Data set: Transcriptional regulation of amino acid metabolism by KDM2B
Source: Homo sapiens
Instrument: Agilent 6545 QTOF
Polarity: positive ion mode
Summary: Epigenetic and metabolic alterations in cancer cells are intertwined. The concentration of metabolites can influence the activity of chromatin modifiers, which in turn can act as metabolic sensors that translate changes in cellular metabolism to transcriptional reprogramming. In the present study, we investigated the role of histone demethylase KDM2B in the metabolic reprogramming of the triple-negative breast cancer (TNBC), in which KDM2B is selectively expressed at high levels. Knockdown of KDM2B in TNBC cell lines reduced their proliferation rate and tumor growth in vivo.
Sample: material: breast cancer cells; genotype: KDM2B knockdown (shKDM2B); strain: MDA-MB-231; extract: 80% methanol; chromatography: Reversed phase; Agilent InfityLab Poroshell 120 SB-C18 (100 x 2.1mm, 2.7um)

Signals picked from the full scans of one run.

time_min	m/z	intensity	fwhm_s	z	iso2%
8.71	136.0616	2.1e5	13	-	-
8.71	229.1430	1.9e5	14	-	-
8.72	238.1068	5.9e5	5	-	-
8.72	330.1898	2.0e5	46	-	-
8.74	274.2007	7.7e5	10	1	-
8.74	246.1693	7.4e5	11	1	-
8.75	174.1274	4.1e5	392	-	-
8.75	366.1747	3.6e5	4	1	-
8.76	276.1438	4.0e5	13	1	-
8.76	481.1747	1.9e5	5	1	-
8.78	205.0025	6.5e5	342	-	-
8.78	288.1950	2.5e5	30	-	-
8.78	350.2067	2.4e5	3	1	-
8.79	143.1064	2.8e5	27	-	-
8.79	604.3531	1.8e5	5	1	-
8.81	169.1220	2.3e5	6	-	-
8.82	272.1305	6.4e5	4	1	-
8.82	460.1192	1.9e5	5	1	-
8.83	335.1051	1.4e6	5	1	4
8.83	380.1636	1.4e6	4	1	4
8.83	160.0423	1.2e6	4	-	-
8.84	179.0632	9.2e5	503	-	-
8.84	373.2433	5.6e5	4	-	-
8.84	592.3462	1.7e5	6	3	-
8.84	346.2213	1.7e5	24	1	-
8.85	390.2112	1.9e5	27	-	-
8.86	136.0213	2.8e5	30	-	-
8.86	418.2424	2.1e5	13	-	-
8.86	360.2366	1.8e5	18	-	-
8.88	241.0152	3.2e5	5	-	-
8.88	260.1849	2.9e5	30	-	-
8.88	97.0651	2.6e5	247	-	-
8.89	272.0337	6.4e5	4	-	-
8.89	240.0068	5.5e5	4	-	-
8.91	274.1643	2.1e5	24	-	-
8.92	284.6652	1.7e5	5	2	-
8.92	409.1431	1.6e5	4	-	-
8.96	258.1697	5.7e5	6	-	-
8.96	303.2271	3.8e5	5	-	-
8.96	290.2688	2.7e5	6	-	-
8.96	587.5561	2.3e5	5	2	-
8.96	290.5971	2.1e5	9	3	-
8.96	319.6198	1.9e5	8	-	-
8.97	276.1256	3.4e5	3	-	-
8.97	129.0909	1.7e5	118	-	-
8.98	464.3720	5.1e5	392	-	-
8.98	366.2011	2.7e5	4	1	-
8.98	583.5571	2.2e5	5	-	-
8.98	583.3065	1.9e5	5	2	-
8.99	107.0524	3.2e5	5	-	-
8.99	169.0854	2.8e5	12	-	-
8.99	336.2003	2.5e5	12	1	-
9.02	481.2099	3.3e5	5	1	-
9.02	364.2316	3.1e5	13	1	-
9.02	121.0678	1.8e5	3	-	-
9.02	200.1832	1.7e5	7	-	-
9.03	235.1686	2.0e5	138	-	-
9.04	259.2381	1.3e6	6	2	-
9.04	94.0653	1.8e5	184	-	-
9.05	362.2160	3.8e5	17	1	-
9.05	334.1849	3.5e5	15	-	-
9.05	290.1586	2.1e5	24	-	-
9.06	204.1014	3.8e5	4	-	-
9.06	369.2341	1.6e5	4	-	-
9.07	352.2324	2.9e5	15	1	-
9.07	360.2009	1.5e5	8	-	-
9.09	291.1149	1.3e6	4	1	4
9.09	648.3791	1.7e5	4	1	-
9.10	333.2067	2.8e5	5	2	-
9.11	117.1022	4.2e5	94	-	-
9.11	169.1220	3.2e5	8	-	-
9.11	341.6535	3.2e5	29	-	-
9.11	281.2537	3.1e5	7	3	-
9.11	257.0911	2.7e5	6	-	-
9.11	155.1064	2.3e5	16	-	-
9.11	474.7429	2.3e5	3	2	-
9.12	575.1296	6.2e5	4	1	14
9.13	295.9286	2.1e5	9	-	-
9.14	107.0857	5.5e5	6	-	-
9.14	283.2625	2.0e5	400	-	-
9.14	360.2365	1.7e5	17	1	-
9.16	167.1037	1.4e6	4	-	-
9.16	278.1931	1.0e6	6	-	-
9.16	189.1288	8.0e5	5	-	-
9.16	245.0463	7.4e5	5	-	-
9.16	233.1898	6.9e5	6	-	-
9.16	276.0645	6.8e5	6	-	-
9.16	81.0703	5.0e5	6	1	-
9.16	277.1968	4.7e5	5	-	-
9.16	94.0416	2.9e5	3	-	-
9.16	261.1001	2.6e5	4	-	-
9.16	91.0545	2.6e5	3	-	-
9.16	248.2023	2.6e5	4	-	-
9.16	229.0741	2.0e5	4	-	-
9.16	292.2089	1.7e5	4	-	-
9.16	465.3755	1.6e5	68	-	-
9.17	190.1798	8.6e5	6	-	-
9.17	215.0697	7.4e5	10	1	-
9.17	315.7798	1.9e5	4	-	-
9.19	515.1686	6.0e5	6	1	-
9.21	303.2270	3.5e5	7	-	-
9.21	155.1173	3.4e5	17	-	-
9.23	341.3197	4.6e5	24	-	-
9.23	295.2487	2.5e5	5	2	-
9.23	257.1848	1.6e5	8	-	-
9.23	291.2690	1.5e5	9	3	-
9.24	453.3417	3.3e5	5	1	-
9.24	209.2006	2.2e5	6	-	-
9.25	182.0230	4.4e5	244	-	-
9.25	218.1744	1.7e5	10	-	-
9.26	608.3850	1.1e6	5	1	7
9.26	761.1920	9.1e5	5	1	17
9.26	313.2086	7.8e5	5	2	-
9.26	381.6016	6.3e5	5	-	-
9.26	321.5975	5.0e5	15	2	-
9.26	304.6957	1.7e5	4	-	-
9.27	444.2815	8.9e5	5	1	-
9.28	426.1692	5.4e5	6	1	-
9.28	262.2007	3.4e5	7	1	-
9.28	398.1377	3.1e5	6	1	-
9.28	562.6996	1.7e5	8	-	-
9.30	103.0755	8.8e5	177	-	-
9.30	562.2988	4.5e5	6	-	-
9.30	562.0965	3.7e5	6	-	-
9.30	702.3704	3.6e5	8	1	-
9.30	222.2059	3.5e5	5	-	-
9.30	745.7104	2.3e5	5	3	-
9.30	136.0615	2.2e5	6	-	-
9.31	702.6220	7.1e5	7	2	-
9.31	702.8715	5.1e5	7	-	-
9.31	720.3731	4.2e5	4	3	-
9.31	562.4981	3.5e5	6	-	-
9.31	936.1564	2.1e5	6	3	-
9.32	642.1892	1.3e6	9	1	8
9.33	288.1949	2.3e5	6	-	-
9.34	311.1217	7.6e5	5	-	-
9.34	428.8863	7.3e5	8	1	-
9.34	229.1906	3.0e5	8	-	-
9.35	515.1685	8.8e5	6	1	-
9.35	355.0629	2.4e5	19	-	-
9.37	355.2196	4.4e5	5	2	-
9.37	302.2566	4.2e5	4	2	-
9.37	182.9846	3.6e5	100	-	-
9.37	290.1949	2.0e5	9	-	-
9.38	299.1483	1.3e6	5	1	-
9.38	316.1749	9.2e5	5	1	-
9.38	344.2057	5.7e5	6	1	-
9.38	290.5973	3.3e5	8	3	-
9.38	262.1645	2.9e5	6	-	-
9.38	370.2015	2.8e5	5	1	-
9.40	481.1745	2.6e5	4	1	-
9.40	167.1064	2.3e5	25	-	-
9.41	228.1589	4.0e5	6	-	-
9.41	273.2164	2.1e5	5	-	-
9.41	274.1643	1.8e5	18	-	-
9.41	139.1115	1.6e5	25	-	-
9.42	169.1331	6.6e5	15	-	-
9.42	166.9846	2.8e5	25	-	-
9.44	184.1327	2.5e5	7	-	-
9.44	438.0532	1.8e5	6	1	-
9.45	202.1430	3.9e5	8	1	-
9.45	346.2221	3.6e5	7	-	-
9.45	247.2009	3.2e5	6	-	-
9.45	91.0393	3.1e5	113	-	-
9.46	288.1800	3.0e5	27	-	-
9.46	235.1686	2.1e5	55	-	-
9.48	280.1751	5.3e5	5	-	-
9.48	294.9411	4.9e5	8	3	-
9.48	245.1377	4.6e5	6	-	-
9.48	227.1273	2.3e5	8	-	-
9.48	441.9085	2.3e5	9	2	-
9.48	371.1950	1.6e5	4	-	-
9.49	370.1781	3.6e5	5	-	-
9.49	262.2007	2.5e5	7	-	-
9.51	702.6974	7.7e5	5	3	-
9.51	135.0802	7.0e5	5	-	-
9.51	251.1846	2.5e5	12	-	-
9.52	299.1483	2.7e5	9	-	-
9.52	292.1743	1.6e5	33	-	-
9.53	335.2214	1.1e6	5	2	-
9.53	101.0963	3.8e5	33	-	-
9.53	652.4108	3.3e5	4	1	-
9.54	366.2011	4.5e5	5	1	-
9.54	252.1967	4.4e5	4	-	-
9.54	107.0703	4.4e5	5	-	-
9.54	320.2058	2.6e5	69	-	-
9.55	180.1588	1.2e6	4	-	-
9.55	184.9852	3.5e5	422	-	-
9.55	242.1742	1.5e5	6	-	-
9.57	443.4080	1.1e6	9	2	-
9.58	285.2652	1.2e6	8	3	-
9.58	323.2614	2.4e5	5	2	-
9.60	381.1109	1.1e6	5	1	-
9.60	291.6023	1.9e5	13	-	-
9.61	377.2323	4.7e5	4	2	-
9.61	427.8961	3.6e5	8	-	-
9.61	619.2684	2.6e5	3	2	-
9.61	161.0957	2.2e5	9	-	-
9.61	444.4102	2.0e5	8	-	-
9.62	369.1113	5.1e5	5	-	-
9.62	375.0972	4.9e5	5	-	-
9.62	611.2708	2.7e5	4	2	-
9.62	368.1631	2.2e5	4	-	-
9.62	437.0679	1.7e5	5	-	-
9.62	453.0404	1.7e5	5	-	-
9.63	335.1052	4.2e5	6	-	-
9.63	398.1739	4.0e5	4	1	-
9.63	319.6022	3.6e5	10	3	-
9.63	323.1051	2.2e5	6	-	-
9.63	216.1952	1.9e5	73	-	-
9.65	183.0774	1.4e6	6	1	-
9.65	254.1017	1.2e6	5	1	-
9.65	282.1325	8.7e5	5	1	-
9.66	290.1950	3.8e5	19	-	-
9.66	228.1356	1.9e5	6	-	-
9.67	262.1645	4.0e5	15	-	-
9.67	213.1119	3.9e5	9	-	-
9.67	883.2810	2.2e5	5	-	-
9.67	1103.8508	2.1e5	4	-	-
9.67	440.1476	2.0e5	4	1	-
9.67	883.6831	1.8e5	4	-	-
9.67	390.2479	1.6e5	33	-	-
9.68	194.1172	4.7e5	268	-	-
9.68	360.2366	3.0e5	16	1	-
9.68	294.9195	2.7e5	82	-	-
9.68	322.7879	2.2e5	4	2	-
9.68	111.0805	2.0e5	62	-	-
9.68	136.0616	2.0e5	4	-	-
9.68	418.2788	1.6e5	9	-	-
9.68	139.0750	1.6e5	8	-	-
9.69	195.0866	3.3e5	15	-	-
9.69	876.8806	2.8e5	6	2	-
9.69	868.3675	2.1e5	6	2	-
9.69	218.1378	1.8e5	4	-	-
9.72	513.1464	1.8e5	5	1	-
9.74	134.9961	4.3e5	145	-	-
9.74	136.0213	2.2e5	4	-	-
9.75	169.0855	7.7e5	4	-	-
9.75	232.1538	7.4e5	8	1	-
9.75	141.0905	4.3e5	17	-	-
9.75	113.0598	3.4e5	8	-	-
9.75	167.0223	2.7e5	6	-	-
9.75	204.1223	2.5e5	6	1	-
9.76	236.1852	1.3e6	5	1	-
9.76	101.0599	1.2e6	5	-	-
9.76	208.1536	7.9e5	5	-	-
9.76	93.0702	2.3e5	12	-	-
9.76	274.1643	1.7e5	40	-	-
9.77	125.0959	6.6e5	16	-	-
9.77	131.1066	3.7e5	4	-	-
9.77	348.7217	1.6e5	4	-	-
9.79	357.2351	8.2e5	5	2	-
9.79	151.1115	5.4e5	8	-	-
9.79	258.1695	4.4e5	6	-	-
9.79	246.2060	2.9e5	7	1	-
9.79	303.2271	2.6e5	5	-	-
9.79	213.1590	1.8e5	4	-	-
9.80	479.2859	6.4e5	4	1	-
9.80	404.2640	2.7e5	19	1	-
9.81	315.1432	2.9e5	5	-	-
9.81	365.2905	2.8e5	4	-	-
9.81	256.1533	2.1e5	6	-	-
9.81	379.2688	1.8e5	4	-	-
9.82	211.0962	2.7e5	4	-	-
9.84	399.2461	4.7e5	4	2	-
9.84	893.4767	2.9e5	4	2	-
9.86	376.2324	4.8e5	21	1	-
9.87	215.1274	4.4e5	12	-	-
9.87	153.1271	2.7e5	143	1	-
9.87	229.1430	2.3e5	5	-	-
9.88	260.1849	7.6e5	6	1	-
9.88	555.2865	5.4e5	4	1	-
9.88	276.1797	3.9e5	15	1	-
9.88	324.2878	3.1e5	6	2	-
9.88	248.1484	3.0e5	13	-	-
9.88	308.2745	2.1e5	4	2	-
9.89	172.1519	6.2e5	561	-	-
9.89	262.2370	4.1e5	3	1	-
9.89	167.1064	1.9e5	8	-	-
9.90	195.1010	2.0e5	6	-	-
9.90	197.1169	1.6e5	99	-	-
9.91	400.1198	1.1e6	5	1	-
9.91	377.0441	7.4e5	5	1	-
9.91	123.0803	3.4e5	10	-	-
9.91	486.0059	2.4e5	5	1	-
9.91	454.9876	2.4e5	5	1	-
9.93	217.1428	8.8e5	7	1	-
9.93	189.1115	5.4e5	7	-	-
9.93	358.8161	4.9e5	5	2	-
9.93	203.1273	4.4e5	7	-	-
9.93	183.1010	1.8e5	55	-	-
9.93	239.5465	1.8e5	4	-	-
9.94	296.0831	5.4e5	5	1	-
9.95	243.0867	4.9e5	5	-	-
9.95	290.1588	3.3e5	11	1	-
9.98	239.6959	4.2e5	4	2	-
9.98	868.1372	2.4e5	4	3	-
10.00	379.2477	6.6e5	4	2	-
10.00	83.0860	3.9e5	152	-	-
10.00	130.1588	3.0e5	124	-	-
10.00	167.0223	2.7e5	15	-	-
10.00	136.0213	2.6e5	29	-	-
10.00	177.1382	1.6e5	137	-	-
10.02	358.2216	1.7e5	20	-	-
10.03	162.9898	2.9e5	413	-	-
10.04	552.2892	5.0e5	5	3	-
10.05	421.2583	3.4e5	4	2	-
10.05	195.1377	2.7e5	20	-	-
10.05	213.1480	2.2e5	18	-	-
10.05	258.2060	2.1e5	12	1	-
10.07	230.1746	3.4e5	14	1	-
10.10	190.1432	3.2e5	6	-	-
10.10	145.9895	2.5e5	403	-	-
10.12	295.2572	5.2e5	6	3	-
10.12	101.0963	4.8e5	105	-	-
10.14	442.3825	4.8e5	7	2	-
10.15	478.1062	6.0e5	5	1	8
10.15	510.0443	3.0e5	5	1	28
10.15	297.0894	2.3e5	4	-	-
10.16	191.1536	3.1e5	128	-	-
10.17	452.2020	2.0e5	4	-	-
10.18	306.1905	3.1e5	28	1	-
10.18	416.1547	1.9e5	4	1	-
10.19	334.2210	5.1e5	7	-	-
10.19	450.1684	4.0e5	5	1	-
10.19	262.1645	3.9e5	8	1	-
10.19	167.1063	2.2e5	7	-	-
10.19	290.1953	2.1e5	39	-	-
10.19	251.0458	1.8e5	8	-	-
10.19	316.2114	1.7e5	12	-	-
10.19	300.1802	1.6e5	18	-	-
10.21	401.2606	4.9e5	5	2	-
10.21	362.2159	4.7e5	19	-	-
10.21	304.2111	3.4e5	16	1	-
10.21	164.0784	1.8e5	10	-	-
10.21	208.1329	1.7e5	11	-	-
10.22	193.1219	1.8e5	13	-	-
10.22	253.5620	1.8e5	5	3	-
10.22	180.1015	1.6e5	88	-	-
10.23	325.1206	2.0e5	5	-	-
10.23	243.5591	1.9e5	6	3	-
10.24	402.2479	2.0e5	32	-	-
10.24	486.1357	1.6e5	4	-	-
10.25	374.2163	2.2e5	68	-	-
10.25	373.8399	2.1e5	5	2	-
10.25	443.2710	2.0e5	4	2	-
10.25	903.4481	2.0e5	5	2	-
10.26	365.8242	6.8e5	6	2	-
10.26	244.2185	2.5e5	5	3	-
10.26	229.1906	1.8e5	4	-	-
10.28	425.7841	4.9e5	5	2	-
10.29	781.7493	1.9e5	4	3	-
10.30	111.1169	1.4e6	4	-	-
10.30	143.1429	3.4e5	3	-	-
10.30	126.1276	3.3e5	9	-	-
10.30	340.2589	3.1e5	4	2	-
10.30	129.1273	2.5e5	6	-	-
10.31	214.1907	3.0e5	9	-	-
10.32	334.1848	3.5e5	11	1	-
10.33	123.0552	2.9e5	107	-	-
10.33	335.0096	2.9e5	5	-	-
10.35	278.2316	3.2e5	4	-	-
10.36	344.7829	2.7e5	6	2	-
10.36	200.1831	2.3e5	14	-	-
10.39	241.2032	4.9e5	5	2	-
10.39	167.1063	2.0e5	7	-	-
10.39	203.1272	1.7e5	8	-	-
10.40	423.2745	4.2e5	4	2	-
10.40	420.2584	3.5e5	13	1	-
10.40	392.2273	3.0e5	16	1	-
10.40	189.1115	1.8e5	8	-	-
10.40	454.1098	1.6e5	5	-	-
10.43	456.1241	1.4e6	6	1	9
10.43	177.1479	3.3e5	4	-	-
10.43	213.1956	3.2e5	11	-	-
10.43	435.3740	2.5e5	10	2	-
10.44	130.9874	1.6e5	3	-	-
10.45	783.4060	1.4e6	4	3	-
10.45	246.7040	6.7e5	4	2	-
10.45	136.0213	2.1e5	8	-	-
10.45	258.1694	1.7e5	4	-	-
10.45	810.0624	1.7e5	4	3	-
10.46	264.1433	2.7e5	6	-	-
10.49	271.2374	1.7e5	6	-	-
10.49	285.2160	1.7e5	9	-	-
10.49	394.8636	1.6e5	6	2	-
10.50	290.5850	3.6e5	6	3	-
10.50	394.2063	3.1e5	6	1	-
10.50	263.5781	1.7e5	6	3	-
10.52	258.2346	2.2e5	6	3	-
10.52	111.0805	1.9e5	81	-	-
10.52	239.6959	1.7e5	4	-	-
10.53	316.2113	2.2e5	62	1	-
10.54	386.8482	2.4e5	6	2	-
10.56	217.1366	2.6e5	4	-	-
10.57	771.4361	5.5e5	5	2	-
10.57	309.6046	3.4e5	7	3	-
10.58	136.0213	2.4e5	10	-	-
10.58	404.2639	1.9e5	11	1	-
10.59	445.2871	3.0e5	4	2	-
